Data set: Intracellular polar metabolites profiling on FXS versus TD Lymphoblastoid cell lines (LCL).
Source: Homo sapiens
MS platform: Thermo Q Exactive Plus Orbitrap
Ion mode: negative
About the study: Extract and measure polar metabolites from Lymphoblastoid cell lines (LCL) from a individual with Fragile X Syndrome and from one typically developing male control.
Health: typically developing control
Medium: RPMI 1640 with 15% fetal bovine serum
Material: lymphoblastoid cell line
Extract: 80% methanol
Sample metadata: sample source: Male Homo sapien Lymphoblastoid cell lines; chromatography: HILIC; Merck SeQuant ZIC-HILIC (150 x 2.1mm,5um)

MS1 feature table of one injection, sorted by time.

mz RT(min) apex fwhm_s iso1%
216.089 8.33 1.7e5 14 -
146.071 8.33 1.6e5 16 -
150.030 8.33 1.6e5 19 -
146.035 8.33 1.6e5 20 -
111.055 8.33 1.3e5 21 -
108.038 8.33 1.3e5 19 -
134.071 8.33 1.3e5 20 -
116.024 8.33 1.3e5 7 -
120.019 8.33 1.2e5 23 -
104.024 8.33 1.0e5 7 -
161.082 8.33 1.0e5 19 -
200.094 8.33 1.0e5 20 -
96.976 8.33 9.9e4 31 -
239.140 8.33 9.9e4 60 -
132.019 8.33 7.4e4 9 -
193.072 8.33 6.6e4 10 -
256.061 8.33 5.7e4 6 -
418.114 8.33 5.5e4 9 -
199.133 8.33 5.3e4 19 -
199.097 8.33 5.2e4 24 -
115.058 8.33 5.0e4 17 -
277.115 8.33 4.9e4 6 -
126.030 8.33 4.6e4 11 -
176.082 8.33 4.5e4 7 -
272.008 8.33 4.2e4 11 -
154.061 8.35 3.6e5 16 -
132.042 8.35 7.0e4 11 -
302.100 8.35 4.4e4 13 -
101.034 8.35 4.3e4 14 -
88.003 8.35 3.9e4 6 -
278.043 8.35 1.8e5 7 7
487.179 8.35 1.7e5 11 22
299.098 8.35 7.2e4 7 -
473.163 8.37 3.1e5 7 18
377.086 8.37 1.9e5 7 16
99.044 8.37 1.5e5 21 -
153.027 8.37 1.2e5 10 -
144.066 8.37 8.3e4 23 -
193.035 8.37 8.1e4 26 -
285.082 8.37 7.6e4 7 -
